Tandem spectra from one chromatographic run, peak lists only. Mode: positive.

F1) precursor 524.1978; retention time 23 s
mzs: [119.049,123.044,136.075,137.080,147.043,165.055,166.058,182.081,183.084]
intensities: [4,13,73,7,8,95,8,100,11]

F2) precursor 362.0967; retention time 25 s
mzs: [85.029,127.038,145.048,152.025,155.029,158.995,177.009,185.040,189.010,191.040,200.046,201.007,203.053,209.050,219.019,261.029,279.040,321.050]
intensities: [17,30,15,14,12,15,15,31,11,26,22,20,100,12,26,30,24,11]

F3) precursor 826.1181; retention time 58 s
mzs: [188.071,203.053,205.097,622.030,623.029]
intensities: [28,7,16,100,17]

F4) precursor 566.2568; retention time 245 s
mzs: [344.183,506.236,507.242,508.236,566.257]
intensities: [2,62,19,2,100]

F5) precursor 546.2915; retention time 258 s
mzs: [86.097,105.069,119.086,121.101,127.040,132.103,145.047,147.118,148.120,149.133,165.126,175.113,193.122,194.126,278.215,306.206,324.219,325.222]
intensities: [5,5,5,9,6,23,8,100,21,8,31,11,69,14,5,10,40,9]

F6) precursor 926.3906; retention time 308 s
mzs: [251.081,269.092,270.095,388.169,398.152,416.162,417.158,431.145,500.193,515.229,516.234,560.251,561.256,677.285,722.300,723.311,764.337,926.394]
intensities: [12,100,12,4,15,7,10,11,5,33,13,15,6,6,8,4,8,5]

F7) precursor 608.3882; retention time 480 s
mzs: [109.104,119.089,155.106,173.114,198.150,229.144,239.235,313.275,352.155,467.373,468.374,469.386]
intensities: [12,4,5,4,8,9,6,5,4,100,34,5]

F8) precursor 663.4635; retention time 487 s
mzs: [184.072,205.105,519.406,520.410,622.027,663.465]
intensities: [35,4,11,6,11,100]

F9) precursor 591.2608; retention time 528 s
mzs: [485.237,505.227,529.224,530.233,531.238,532.242,533.255,534.259,589.245,591.260]
intensities: [4,3,9,7,5,3,30,11,100,49]

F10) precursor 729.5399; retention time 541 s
mzs: [81.071,95.089,97.102,123.117,155.008,183.041,184.073,245.229,263.237,267.262,337.271,341.308,587.498,601.518,602.530,603.536,604.537,605.547]
intensities: [6,6,9,8,6,8,90,6,11,5,9,9,6,12,7,100,55,21]

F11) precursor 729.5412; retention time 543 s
mzs: [95.086,109.103,123.116,137.132,183.038,184.074,245.221,263.235,306.281,341.304,548.469,587.464,591.503,601.530,603.536,604.541,605.546,726.504]
intensities: [5,6,6,4,8,54,5,12,5,6,4,5,14,5,100,41,10,5]

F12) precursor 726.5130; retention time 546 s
mzs: [135.116,148.995,161.133,183.045,184.074,263.243,267.268,391.194,467.366,587.500,599.505,601.520,603.531,604.539,605.547,723.505,726.514]
intensities: [2,3,2,4,16,4,3,2,2,3,2,2,36,9,4,2,100]

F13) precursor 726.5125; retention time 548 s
mzs: [109.100,123.114,148.997,183.038,184.074,341.310,467.378,500.326,597.491,603.444,603.535,604.537,605.538,723.504,726.511]
intensities: [1,1,1,2,10,2,1,1,1,1,9,4,1,1,100]

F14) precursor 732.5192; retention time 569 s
mzs: [93.072,95.086,121.102,123.116,184.073,239.240,261.219,267.269,317.249,335.259,573.487,574.491,575.495,589.491,603.535,604.536,605.542,730.972]
intensities: [5,5,6,7,12,5,7,4,7,4,100,57,12,7,56,33,9,4]

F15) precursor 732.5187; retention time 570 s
mzs: [95.087,109.101,184.076,239.235,277.217,313.270,317.248,337.275,341.304,573.489,574.489,575.495,589.481,590.488,597.411,603.534,604.536,605.541]
intensities: [6,6,10,6,4,5,10,8,10,100,41,11,15,7,6,70,34,12]

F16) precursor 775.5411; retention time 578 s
mzs: [184.073,185.076,261.221,335.258,336.261,595.471,613.483,756.553,757.555]
intensities: [100,5,7,30,7,3,5,14,6]

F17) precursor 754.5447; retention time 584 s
mzs: [148.999,164.010,184.073,185.076,615.492,616.501,617.454,625.520,751.527,752.522,754.544]
intensities: [5,4,83,4,5,3,3,3,6,3,100]

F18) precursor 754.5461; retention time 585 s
mzs: [148.997,184.073,185.076,615.496,625.515,751.525,752.529,754.543]
intensities: [6,100,5,7,5,5,5,34]

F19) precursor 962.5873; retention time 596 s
mzs: [335.262,337.274,681.347,682.352,683.361,684.371,799.537,833.478,962.590]
intensities: [1,2,4,2,6,2,1,1,100]

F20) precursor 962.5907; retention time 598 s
mzs: [335.260,337.272,681.346,682.350,683.361,684.364,799.533,833.474,962.590]
intensities: [2,1,5,2,5,1,1,1,100]

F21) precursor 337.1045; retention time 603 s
mzs: [88.074,95.085,337.106]
intensities: [62,45,100]

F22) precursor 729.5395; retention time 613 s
mzs: [184.073,185.076,341.307,601.516,603.534,604.539,605.542,727.472,727.972,729.531]
intensities: [100,7,3,4,39,18,4,6,4,4]

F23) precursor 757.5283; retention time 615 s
mzs: [164.008,184.074,261.222,262.227,262.253,280.264,298.276,300.289,313.274,314.276,335.259,336.261,562.518,575.498,580.531,581.532,598.540,599.543]
intensities: [11,48,12,11,23,36,20,13,39,29,27,15,19,11,100,32,44,12]

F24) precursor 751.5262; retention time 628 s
mzs: [146.979,148.997,167.007,184.073,335.258,337.273,467.251,567.431,597.495,598.488,603.536,604.541,605.544,625.512,626.521,691.428,749.506,751.523]
intensities: [5,65,4,100,4,8,6,6,13,5,19,7,5,26,13,6,4,49]

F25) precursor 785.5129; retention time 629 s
mzs: [184.074,185.074,599.507,601.523,603.537,604.538,657.581,658.584,762.509,782.567,783.565,785.514]
intensities: [100,5,10,5,36,10,9,6,4,8,7,88]

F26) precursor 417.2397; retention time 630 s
mzs: [123.080,150.066,151.075,152.080,153.054,164.084,177.093,191.106,205.121,311.025,414.347,415.351]
intensities: [5,21,100,18,3,3,6,20,5,4,21,10]

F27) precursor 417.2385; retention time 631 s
mzs: [93.070,95.089,123.076,140.987,150.067,151.075,152.079,164.084,175.075,177.090,185.007,191.109,205.122,229.028,245.023,311.025,414.351,415.352]
intensities: [5,5,5,5,7,100,7,4,6,14,5,19,10,6,6,5,13,7]

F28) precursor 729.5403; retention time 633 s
mzs: [95.086,183.044,184.073,185.076,263.237,337.273,341.306,601.518,603.534,604.536,605.544]
intensities: [3,6,100,5,3,4,6,4,57,26,7]

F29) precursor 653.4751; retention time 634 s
mzs: [317.208,318.207,319.224,337.107,337.274,338.280,358.308,373.237,374.237,375.246,384.326,653.476]
intensities: [17,3,1,2,1,1,2,6,2,1,1,100]

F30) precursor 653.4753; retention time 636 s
mzs: [317.207,318.212,337.101,337.276,338.278,358.309,373.232,384.322,653.474]
intensities: [15,5,3,3,2,4,9,3,100]

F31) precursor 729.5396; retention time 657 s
mzs: [83.086,121.100,183.040,184.050,184.073,263.237,267.265,337.274,341.306,601.519,602.540,603.536,604.540,605.543,727.474,727.967]
intensities: [3,3,8,4,47,8,5,4,6,4,4,100,36,10,9,7]

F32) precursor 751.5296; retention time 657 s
mzs: [148.998,167.010,184.073,467.255,469.275,603.536,604.539,605.543,625.518,626.519,627.522,749.516,749.571,751.528]
intensities: [94,7,25,9,6,22,9,7,51,18,8,9,5,100]

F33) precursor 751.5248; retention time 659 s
mzs: [95.085,109.105,148.996,149.996,167.007,184.073,313.275,467.250,471.276,575.514,603.534,604.537,613.486,625.520,626.519,749.518,751.528]
intensities: [11,6,96,6,11,39,15,13,6,6,25,23,6,67,32,8,100]

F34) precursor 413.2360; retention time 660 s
mzs: [151.076,410.472,411.476]
intensities: [18,100,39]

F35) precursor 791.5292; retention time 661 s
mzs: [183.044,184.077,263.238,337.274,339.289,473.161,511.291,535.291,536.297,601.521,603.533,604.538,605.556,615.500,789.494,789.553,791.529]
intensities: [3,11,5,9,9,4,5,14,6,6,25,9,3,5,3,10,100]

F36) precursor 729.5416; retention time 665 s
mzs: [85.101,109.102,183.043,184.073,245.227,263.235,337.275,341.302,386.338,401.348,600.501,601.522,603.535,604.539,605.551,667.620,727.472,727.971]
intensities: [4,6,9,30,4,8,7,11,5,5,6,7,100,48,7,4,5,9]

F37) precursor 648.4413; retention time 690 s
mzs: [337.101,645.496,648.440]
intensities: [6,5,100]

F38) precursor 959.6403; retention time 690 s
mzs: [175.133,475.298,533.324,591.377,649.418,707.454,708.461,765.502,823.545,937.132,957.680,959.639]
intensities: [3,4,3,3,4,3,2,4,4,3,2,100]

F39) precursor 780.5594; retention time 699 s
mzs: [184.073,185.078,523.321,780.565]
intensities: [100,5,5,24]

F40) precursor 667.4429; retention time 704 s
mzs: [157.123,646.427,651.769,665.542,667.447]
intensities: [7,6,11,14,100]

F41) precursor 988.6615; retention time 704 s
mzs: [591.378,881.578,986.183,986.678,988.660]
intensities: [5,4,6,4,100]

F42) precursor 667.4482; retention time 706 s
mzs: [651.427,665.544,667.450]
intensities: [6,6,100]

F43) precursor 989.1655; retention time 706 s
mzs: [157.126,200.121,203.128,475.296,591.368,986.167,986.685,989.161]
intensities: [4,4,3,3,5,4,4,100]

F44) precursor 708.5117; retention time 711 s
mzs: [439.202,440.209,495.266,496.270,497.272,551.329,552.332,553.336,607.392,608.394,609.396,663.454,664.456,665.458]
intensities: [10,4,66,19,4,90,36,4,100,40,9,93,45,10]

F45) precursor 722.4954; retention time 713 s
mzs: [495.269,496.276,551.331,552.338,607.391,608.394,663.454,664.462,685.436,686.442]
intensities: [18,5,21,9,24,12,21,7,100,26]

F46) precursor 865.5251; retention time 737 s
mzs: [533.252,534.258,535.260,591.267,592.270,593.277,594.281,595.279,863.498,865.528]
intensities: [31,10,3,4,36,82,33,9,3,100]

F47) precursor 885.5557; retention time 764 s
mzs: [612.270,885.551]
intensities: [2,100]

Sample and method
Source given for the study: food metagenome
Instrument: maXis
Food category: food_source_plant
Method: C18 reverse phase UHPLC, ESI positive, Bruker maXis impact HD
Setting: solid material, frozen
Material: Peas_green_cooked_NS_as_to_form_NS_as_to_fat_added_in_cooking
Extract: ethanol-water (19:1)
Study: GFOP - Food - Beverage - Data set 1
MassIVE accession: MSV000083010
